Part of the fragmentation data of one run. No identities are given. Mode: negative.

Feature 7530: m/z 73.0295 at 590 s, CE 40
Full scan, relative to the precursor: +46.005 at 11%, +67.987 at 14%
[73.0295 100]
[70.7128 3]

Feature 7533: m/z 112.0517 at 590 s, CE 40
[112.0517 100]

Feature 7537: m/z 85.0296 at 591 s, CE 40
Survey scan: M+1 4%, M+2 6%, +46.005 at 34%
[85.0295 100]
[59.6929 31]

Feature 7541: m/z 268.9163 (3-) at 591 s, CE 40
[196.8951 100]
[177.9740 69]
[180.8997 52]
[178.8842 50]
[179.8925 38]
[64.9523 38]
[146.0016 27]
[78.9592 24]
[63.9446 20]
[268.9170 16]
[79.9397 11]
[228.4945 10]
[304.2581 10]
[394.4073 7]

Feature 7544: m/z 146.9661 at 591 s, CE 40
[129.0191 100]
[85.0296 43]
[101.0246 38]
[103.0405 25]

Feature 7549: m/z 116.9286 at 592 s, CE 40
[100.9259 100]
[64.5432 2]
[73.7710 2]
[63.3877 2]
[74.0533 2]

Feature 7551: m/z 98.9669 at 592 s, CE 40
[57.0343 100]
[62.9009 92]
[79.0247 75]
[57.0084 69]

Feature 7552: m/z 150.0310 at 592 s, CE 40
[105.0378 100]
[60.0445 29]
[76.0394 12]
[150.0309 11]
[96.8567 3]

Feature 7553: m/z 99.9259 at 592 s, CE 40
[99.9258 100]
[53.0928 3]
[71.1129 2]
[72.9438 2]

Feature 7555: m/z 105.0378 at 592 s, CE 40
[82.2583 100]
[52.9208 100]

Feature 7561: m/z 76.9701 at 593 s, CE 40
[76.9701 100]
[59.9672 3]
[59.9852 1]

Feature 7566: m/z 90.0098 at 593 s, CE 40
[90.0098 100]
[79.1455 2]

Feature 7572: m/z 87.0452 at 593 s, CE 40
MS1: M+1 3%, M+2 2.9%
[87.0452 100]
[78.9591 82]
[59.9485 7]

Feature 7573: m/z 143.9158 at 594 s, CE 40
[99.9260 100]
[125.8574 14]
[135.0512 13]

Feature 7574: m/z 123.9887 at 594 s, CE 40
[79.9575 100]
[79.0035 22]

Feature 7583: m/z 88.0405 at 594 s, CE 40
[88.0404 100]
[52.3728 11]
[78.2462 9]
[65.3765 9]
[81.1257 8]

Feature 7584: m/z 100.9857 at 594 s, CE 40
[73.0296 100]

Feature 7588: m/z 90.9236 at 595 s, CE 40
[74.9908 100]
[90.9238 19]
[59.9673 6]
[75.9623 2]

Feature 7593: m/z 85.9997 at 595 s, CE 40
[85.9996 100]
[53.1415 4]
[50.9571 3]
[62.0492 3]
[74.5425 3]

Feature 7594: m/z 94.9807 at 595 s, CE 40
[77.9697 100]
[51.1767 2]
[78.9597 2]
[84.5670 2]
[64.5688 2]
[86.5515 2]

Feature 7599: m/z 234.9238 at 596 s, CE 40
[220.1472 100]
[234.9237 60]
[190.8490 32]
[216.9108 17]
[205.1236 12]
[156.8951 6]
[216.8619 6]
[208.8598 6]
[78.9591 5]
[178.0997 5]
[156.9364 4]
[99.9259 3]
[177.0919 3]
[174.0444 2]

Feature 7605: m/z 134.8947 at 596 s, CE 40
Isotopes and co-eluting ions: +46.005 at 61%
[134.8949 100]
[99.9259 6]
[84.0033 2]
[75.0084 2]
[93.0345 2]
[68.9610 2]

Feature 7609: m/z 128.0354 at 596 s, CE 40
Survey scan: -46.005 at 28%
[128.0356 100]
[68.2597 45]
[55.9091 35]
[103.0887 34]
[57.6702 33]
[109.3501 31]

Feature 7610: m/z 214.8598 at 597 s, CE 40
[197.8569 100]
[214.8600 68]
[116.9288 38]
[114.9340 33]
[196.9265 18]
[78.9590 10]
[90.9237 9]
[170.8914 5]

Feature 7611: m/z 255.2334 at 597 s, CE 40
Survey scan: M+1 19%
[116.9286 100]
[237.8712 24]
[238.8979 24]
[61.9882 19]
[78.9593 19]
[71.0894 17]
[106.0949 15]

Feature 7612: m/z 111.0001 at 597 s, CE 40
[111.0001 100]
[65.9983 50]
[56.7509 10]

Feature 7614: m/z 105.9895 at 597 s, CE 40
[59.9964 100]
[105.9897 12]
[78.9591 6]

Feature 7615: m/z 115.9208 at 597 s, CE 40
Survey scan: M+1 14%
[115.9208 100]
[99.9259 41]
[113.0688 2]
[111.1082 2]

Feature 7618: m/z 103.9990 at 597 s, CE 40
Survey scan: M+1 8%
[60.0091 100]
[50.5167 73]
[53.2850 72]
[52.2528 70]
[80.9548 63]

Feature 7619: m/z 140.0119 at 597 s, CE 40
[78.9590 100]
[91.1988 24]
[78.1717 24]
[63.9851 24]
[52.4788 22]
[73.1821 22]
[85.3221 21]
[51.8495 21]
[112.4918 21]
[74.3321 20]

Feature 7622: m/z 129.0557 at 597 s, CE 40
[58.9349 100]

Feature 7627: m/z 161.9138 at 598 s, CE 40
[115.9207 100]
[161.9138 15]
[99.9257 2]
[78.9590 1]
[61.9882 1]

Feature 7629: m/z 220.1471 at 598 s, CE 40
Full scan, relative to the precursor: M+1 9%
[220.1478 100]
[205.1237 27]
[148.0533 7]
[190.8477 1]
[55.0470 1]
[202.8525 1]
[70.0256 1]

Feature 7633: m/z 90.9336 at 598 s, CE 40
[74.9908 100]
[90.9336 37]
[59.9672 7]
[75.9622 2]

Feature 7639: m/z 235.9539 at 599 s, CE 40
[61.9883 100]
[221.1501 20]
[191.8490 6]
[78.9589 4]
[52.9609 3]
[171.0195 2]
[56.0524 2]

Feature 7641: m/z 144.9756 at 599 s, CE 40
[134.7581 100]
[86.7834 97]
[90.0676 96]
[98.1882 91]
[58.4831 90]
[80.6088 83]

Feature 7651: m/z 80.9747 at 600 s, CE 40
[78.9591 100]
[80.9747 78]
[62.9641 6]

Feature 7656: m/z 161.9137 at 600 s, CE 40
[116.9209 100]
[78.9591 29]
[101.0241 8]
[133.0660 6]
[56.9956 5]
[145.8909 4]
[85.0296 4]
[122.9674 4]
[113.0245 3]
[89.0427 3]
[147.0821 3]
[147.0300 3]

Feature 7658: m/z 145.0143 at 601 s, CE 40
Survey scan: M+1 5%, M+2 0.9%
[89.0837 100]
[84.0819 94]

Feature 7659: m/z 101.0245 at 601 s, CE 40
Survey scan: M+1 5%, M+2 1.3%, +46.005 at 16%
[101.0610 100]
[100.9262 51]
[100.9335 29]
[101.0244 26]

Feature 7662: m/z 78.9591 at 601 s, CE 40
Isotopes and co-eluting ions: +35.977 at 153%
[78.9591 100]
[78.9188 3]

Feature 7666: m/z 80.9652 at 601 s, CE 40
[78.9591 100]
[80.9655 50]
[62.9640 7]

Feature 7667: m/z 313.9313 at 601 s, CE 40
[61.9883 100]
[78.9590 17]
[73.9525 9]
[307.1837 9]

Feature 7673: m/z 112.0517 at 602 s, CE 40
[112.0516 100]
[84.7064 13]
[68.4984 11]
[50.2227 11]

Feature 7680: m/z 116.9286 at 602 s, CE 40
[100.9259 100]
[84.3287 3]
[80.3164 3]
[54.1638 3]
[91.2057 3]
[64.9062 2]
[52.3185 2]

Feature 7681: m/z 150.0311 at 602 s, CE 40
[105.0380 100]
[94.0578 18]
[72.8882 17]
[126.1433 16]

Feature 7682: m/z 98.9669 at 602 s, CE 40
[80.9633 100]
[79.1756 39]
[84.9641 38]
[58.1331 38]

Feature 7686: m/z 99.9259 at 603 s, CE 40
[99.9258 100]
[64.9730 3]
[55.1693 3]
[81.2853 3]

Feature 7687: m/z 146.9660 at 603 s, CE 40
[82.1396 100]
[82.6436 97]
[64.5387 97]
[59.2789 91]
[80.9041 90]
[75.5609 83]

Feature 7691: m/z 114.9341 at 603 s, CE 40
[114.9342 100]
[97.9315 29]
[94.9160 1]

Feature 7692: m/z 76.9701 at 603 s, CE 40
[76.9701 100]
[59.9672 2]
[59.9851 1]

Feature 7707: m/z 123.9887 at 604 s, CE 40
[79.9577 100]
[94.0297 87]
[84.0332 57]
[55.0439 55]

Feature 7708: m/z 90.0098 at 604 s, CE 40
[90.0098 100]
[66.7472 2]

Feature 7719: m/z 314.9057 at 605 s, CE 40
[278.8633 100]
[296.8715 94]
[96.9697 79]
[78.9591 66]
[216.9306 36]
[198.9189 29]
[116.9284 7]
[216.9120 6]
[198.9530 6]
[234.9234 5]
[260.8625 5]
[194.9030 5]
[65.0734 3]
[64.0576 3]

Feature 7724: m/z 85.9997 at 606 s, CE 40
[85.9996 100]

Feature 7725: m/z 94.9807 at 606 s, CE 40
[77.9697 100]
[78.9591 12]
[59.2691 2]
[58.6307 2]
[56.2620 2]

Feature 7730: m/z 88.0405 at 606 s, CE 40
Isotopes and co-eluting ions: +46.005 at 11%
[88.0404 100]
[65.1811 9]

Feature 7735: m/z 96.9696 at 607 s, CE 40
[78.9591 100]
[96.9697 13]

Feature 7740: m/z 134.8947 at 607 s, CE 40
[134.8948 100]
[75.0086 6]

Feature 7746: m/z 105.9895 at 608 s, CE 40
[59.9964 100]
[105.9898 9]
[78.9590 8]
[74.9822 4]

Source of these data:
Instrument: Thermo Q Exactive HF-X Orbitrap
Study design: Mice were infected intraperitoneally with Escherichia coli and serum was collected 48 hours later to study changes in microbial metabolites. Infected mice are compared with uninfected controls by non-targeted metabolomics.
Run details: method: negative ion data-dependent MS/MS; run type: pooled QC; material: Blood (serum); chromatography: HILIC; SeQuant ZIC- pHILIC (150 x 2.1mm,5um)
Dataset: Aromatic Microbial Metabolite Hippuric Acid Potentiates Pro-Inflammatory Responses in Macrophages through TLR-MyD88 Signaling and Lipid Remodeling - Non-targeted metabolomics of C57BL/6 mice infected with Escherichia coli
